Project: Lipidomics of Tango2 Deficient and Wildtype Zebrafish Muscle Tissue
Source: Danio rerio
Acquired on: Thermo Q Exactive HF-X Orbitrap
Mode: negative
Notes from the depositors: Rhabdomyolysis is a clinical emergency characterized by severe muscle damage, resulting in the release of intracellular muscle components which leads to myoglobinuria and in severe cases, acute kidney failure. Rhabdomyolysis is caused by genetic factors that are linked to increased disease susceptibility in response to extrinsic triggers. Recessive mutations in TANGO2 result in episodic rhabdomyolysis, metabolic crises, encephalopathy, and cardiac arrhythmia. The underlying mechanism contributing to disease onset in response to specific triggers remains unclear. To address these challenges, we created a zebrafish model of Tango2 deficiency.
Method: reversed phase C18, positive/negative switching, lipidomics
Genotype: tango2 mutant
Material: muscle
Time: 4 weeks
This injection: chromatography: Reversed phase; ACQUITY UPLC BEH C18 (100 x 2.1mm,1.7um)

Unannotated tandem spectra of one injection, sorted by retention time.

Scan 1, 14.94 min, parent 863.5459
60.9359   40; 174.0096   32; 193.0087   92; 213.0146   999; 214.0179   77;
257.0057   38; 327.0066   40; 347.0128   184; 367.0193   192; 368.0217   30;
387.0255   123; 405.0156   56; 435.0234   394; 436.0291   60; 475.0377   46;
580.0510   105; 629.0402   51; 649.0428   52; 650.0565   62; 682.0434   83;
702.4019   31

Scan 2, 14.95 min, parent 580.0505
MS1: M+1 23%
218.9890   17; 367.0355   62; 471.0287   6; 491.0461   13; 511.0498   6;
559.0345   15; 560.0449   21; 580.0505   999

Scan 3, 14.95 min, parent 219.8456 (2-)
129.8666   8; 143.8981   6; 159.8934   8; 160.8417   91; 184.8763   12;
201.8350   27; 201.8801   8; 202.8876   16; 219.8456   999

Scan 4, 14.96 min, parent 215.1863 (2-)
51.9923   37; 57.1231   35; 57.5328   32; 59.0129   37; 60.5844   52;
61.7795   33; 61.9874   58; 63.6354   31; 95.9620   34; 116.9950   63;
121.3501   36; 122.8934   36; 125.8726   999; 126.8800   47; 128.9949   156;
132.7605   31; 149.0013   33; 153.1280   87; 156.5116   33; 157.8625   277;
159.0427   90; 164.9960   45; 166.9927   266; 170.8710   39; 170.9448   56;
171.1013   37; 175.0023   38; 182.8594   522; 184.1512   37; 194.9874   417;
195.0062   62; 197.1184   58; 219.1178   150

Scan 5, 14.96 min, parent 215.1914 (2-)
54.8032   47; 60.6160   85; 63.1561   41; 69.4084   49; 74.3289   49;
77.5448   42; 80.2244   38; 116.9947   89; 122.8930   55; 125.8726   999;
126.8801   67; 128.9954   138; 144.3584   47; 153.1283   129; 157.8626   336;
159.0422   97; 164.9962   50; 166.9922   269; 167.0101   42; 182.8599   463;
194.9878   510; 195.0060   88; 197.1172   86; 210.4923   46; 218.1656   247

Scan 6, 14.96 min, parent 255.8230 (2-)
219.8456   999

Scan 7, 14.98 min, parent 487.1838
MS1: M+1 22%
73.0397   689; 85.0396   77; 173.0579   97; 259.1069   999; 406.9963   38;
487.1836   661

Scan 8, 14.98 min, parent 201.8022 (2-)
159.8934   122; 164.8358   999; 166.8328   313; 201.8020   851

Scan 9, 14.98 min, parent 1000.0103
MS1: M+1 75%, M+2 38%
219.1079   598; 528.3442   128; 695.4368   134; 853.8376   123; 924.3425   142;
937.9990   140; 970.6115   149; 981.9924   245; 1000.0038   999

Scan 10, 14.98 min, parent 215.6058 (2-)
60.5847   60; 71.7690   37; 99.9250   45; 125.8725   999; 126.8801   54;
128.9953   66; 153.1278   48; 157.8626   247; 159.0426   39; 166.9926   110;
170.8700   38; 182.8597   121; 194.9876   201; 195.0065   64; 219.1113   112

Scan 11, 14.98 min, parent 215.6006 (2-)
60.5844   39; 125.8726   999; 126.8803   58; 127.8699   45; 157.8627   279;
159.0423   48; 166.9913   112; 170.8705   44; 171.1033   33; 182.8588   105;
194.9871   180; 195.0069   56; 197.1190   45; 219.0930   115

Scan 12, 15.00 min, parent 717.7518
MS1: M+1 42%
113.9299   85; 210.7755   77; 255.2336   93; 394.7517   72; 552.2992   86;
717.7504   999

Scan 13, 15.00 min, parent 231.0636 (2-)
60.6176   43; 68.9945   33; 84.9377   75; 99.9249   257; 100.9254   51;
100.9327   113; 115.9201   180; 116.9278   166; 116.9946   48; 127.8694   80;
128.9279   44; 129.9356   73; 140.9955   40; 142.9436   104; 143.9514   151;
144.9229   94; 147.0607   35; 147.9462   54; 156.8943   48; 157.9309   45;
159.0424   470; 164.9958   35; 167.0675   271; 175.9414   276; 182.9874   75;
184.9496   35; 186.9338   164; 187.0750   102; 187.9419   174; 190.9929   172;
198.9419   48; 202.9935   51; 210.9814   73; 211.0006   226; 218.1299   132;
231.0640   999

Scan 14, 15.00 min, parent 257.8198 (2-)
219.8455   458; 221.8425   999

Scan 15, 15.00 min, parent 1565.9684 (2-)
132.7520   679; 236.2947   710; 314.9857   663; 481.9203   807; 503.2339   774;
582.9299   808; 635.4647   764; 701.5846   822; 701.7014   934; 831.9831   780;
995.2676   999

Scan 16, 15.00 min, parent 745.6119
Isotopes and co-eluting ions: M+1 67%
60.9345   375; 60.9379   999; 71.0243   302; 80.0173   401; 118.0382   305;
149.8984   392; 153.9024   344; 175.1348   328; 252.7175   335; 339.3510   366;
701.5128   467; 735.7559   375

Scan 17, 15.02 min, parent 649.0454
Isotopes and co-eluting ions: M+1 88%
60.9393   23; 60.9424   16; 163.9422   11; 185.9692   14; 213.0146   22;
327.0077   15; 347.0132   27; 368.8550   12; 387.0231   24; 434.0303   17;
435.0235   204; 440.9989   15; 580.0472   26; 629.0361   44; 649.0464   999

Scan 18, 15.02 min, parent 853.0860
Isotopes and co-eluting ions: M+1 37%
60.9403   841; 213.0737   248; 297.0635   310; 383.0833   266; 488.2917   282;
702.1905   550; 853.0858   999

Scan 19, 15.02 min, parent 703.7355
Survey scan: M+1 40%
60.9389   53; 60.9418   120; 220.8627   57; 365.6939   66; 703.7367   999

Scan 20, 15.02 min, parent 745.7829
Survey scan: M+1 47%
59.5443   114; 60.5890   171; 67.7919   116; 75.8628   108; 219.0176   553;
312.2957   111; 745.7880   999

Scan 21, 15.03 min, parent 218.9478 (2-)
59.4264   62; 60.5856   74; 61.0534   62; 61.9874   118; 66.5606   68;
83.9417   57; 100.7690   60; 109.6023   62; 118.7397   72; 120.5280   60;
129.8670   72; 132.9905   131; 142.9918   94; 143.8976   73; 154.9920   136;
157.8850   63; 158.8938   98; 159.8937   85; 160.8419   999; 170.9870   274;
172.8837   67; 174.9895   723; 175.0204   55; 175.0374   150; 175.8604   72;
178.9929   371; 179.0114   115; 186.8881   105; 187.8897   74; 190.9930   199;
198.9815   462; 199.0000   437; 199.0178   104; 201.8358   211; 238.2690   71

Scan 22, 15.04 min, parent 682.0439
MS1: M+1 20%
143.0108   203; 213.0144   330; 215.9723   159; 215.9995   140; 229.0099   54;
239.0104   54; 403.0310   35; 452.0384   36; 453.0341   999; 650.0544   74;
682.0432   439

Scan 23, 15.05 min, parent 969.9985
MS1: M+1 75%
191.8795   64; 376.3790   54; 882.7859   57; 969.9952   999

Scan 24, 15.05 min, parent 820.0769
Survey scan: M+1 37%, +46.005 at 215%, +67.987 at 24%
94.9434   148; 250.1968   161; 301.7000   361; 592.8613   165; 820.0781   999

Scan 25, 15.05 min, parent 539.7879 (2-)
51.2178   71; 51.6434   64; 60.8514   133; 63.2236   90; 67.2208   69;
95.2471   69; 97.5507   70; 98.8294   72; 99.9252   79; 102.9478   214;
113.0607   66; 113.1049   71; 115.5771   80; 118.9426   166; 143.9511   81;
145.9309   76; 146.9382   491; 162.9329   123; 170.2175   77; 174.8783   209;
187.9416   312; 190.9284   303; 215.3121   150; 215.3371   999; 218.8681   203;
224.5057   78; 235.9265   109; 236.8801   221; 254.1437   79; 280.8694   302;
301.7085   161; 565.7966   76

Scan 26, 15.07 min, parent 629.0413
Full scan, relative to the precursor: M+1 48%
56.0623   12; 59.0511   14; 226.9753   14; 452.2188   17; 609.0286   24;
629.0395   999

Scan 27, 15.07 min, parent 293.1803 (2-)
92.9949   20; 96.9592   507; 162.8390   16; 193.1596   25; 217.4928   24;
217.5269   28; 233.0027   16; 244.9837   24; 252.9873   48; 272.9984   51;
293.1799   999; 301.7172   18

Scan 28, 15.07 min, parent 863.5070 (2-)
60.9355   999; 79.7657   360; 98.4752   358; 147.1021   340; 158.4989   404;
213.0146   890; 496.3280   451; 544.2702   439; 702.1305   517

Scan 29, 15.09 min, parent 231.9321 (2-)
60.7799   52; 84.9377   237; 85.9457   56; 99.9249   994; 100.9327   376;
101.9409   33; 113.9406   97; 114.9486   37; 115.9199   638; 116.9277   511;
127.8695   365; 128.8780   38; 128.9272   46; 129.9357   251; 141.9364   60;
142.9436   339; 143.9515   450; 144.9227   240; 147.9467   127; 157.9311   132;
158.9380   37; 159.0420   49; 159.8598   92; 160.0460   43; 173.9258   31;
175.9415   999; 186.9342   507; 187.9416   665; 215.7892   275; 218.9246   97

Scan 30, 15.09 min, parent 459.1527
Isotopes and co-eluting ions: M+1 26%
215.9411   63; 215.9682   67; 245.0910   999; 459.1523   270

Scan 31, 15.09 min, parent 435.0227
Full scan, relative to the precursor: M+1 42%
218.9380   15; 327.0072   24; 347.0141   22; 367.0201   7; 374.9898   9;
395.0108   10; 415.0170   28; 435.0235   999

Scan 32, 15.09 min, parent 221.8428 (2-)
60.9401   10; 99.9246   11; 115.9196   7; 118.8991   9; 121.0286   24;
134.8941   6; 141.8674   8; 154.9909   11; 160.8849   8; 161.8940   9;
162.8386   188; 176.8364   48; 177.0347   7; 177.9130   8; 186.8731   12;
202.8867   8; 203.8320   29; 203.8753   10; 204.8831   13; 219.8450   11;
221.8426   999

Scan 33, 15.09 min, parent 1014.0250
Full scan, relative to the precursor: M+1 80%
127.8656   256; 171.0514   225; 703.3333   344; 836.8156   301; 1014.0148   999

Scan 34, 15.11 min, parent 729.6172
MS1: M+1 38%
60.9413   999; 157.8079   388; 622.9104   412; 701.7745   599

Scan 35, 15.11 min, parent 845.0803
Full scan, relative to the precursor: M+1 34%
60.9379   647; 335.0170   290; 402.4077   293; 544.9326   305; 573.1652   275;
680.2644   328; 701.9303   636; 845.0745   999

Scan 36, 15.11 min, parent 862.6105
213.0155   754; 218.8881   254; 219.0125   999; 219.0373   429; 667.6749   295;
841.8240   283

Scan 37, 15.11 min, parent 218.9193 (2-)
60.9384   188; 61.9874   196; 74.6030   78; 90.1062   81; 96.4868   67;
96.8983   71; 99.1317   72; 104.5792   78; 115.2170   75; 115.9620   77;
129.8666   109; 132.9901   176; 143.8976   121; 154.9918   131; 157.8844   97;
158.8931   158; 159.8935   168; 160.8416   999; 170.9874   364; 172.8846   91;
174.9898   910; 175.0378   131; 178.9925   381; 184.8769   109; 188.9963   77;
190.9931   236; 198.9809   420; 198.9998   559; 199.0170   106; 201.8353   260

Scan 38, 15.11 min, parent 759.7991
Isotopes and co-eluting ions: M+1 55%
60.9362   164; 78.9164   112; 354.4385   97; 373.4018   89; 472.6719   87;
483.3546   86; 525.6107   123; 701.6013   144; 759.7982   999

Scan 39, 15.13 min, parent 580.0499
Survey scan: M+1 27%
50.0562   6; 175.0349   6; 211.2130   6; 219.0062   26; 222.7645   7;
367.0354   95; 377.6834   7; 491.0464   13; 511.0439   9; 540.0352   9;
559.0339   21; 560.0437   24; 580.0504   999

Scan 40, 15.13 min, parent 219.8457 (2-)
129.8667   19; 143.8988   6; 158.8849   7; 159.8938   17; 160.8417   140;
166.8667   6; 184.8763   13; 187.8885   6; 201.8346   22; 201.8797   9;
202.8869   16; 219.8455   999; 237.8562   5
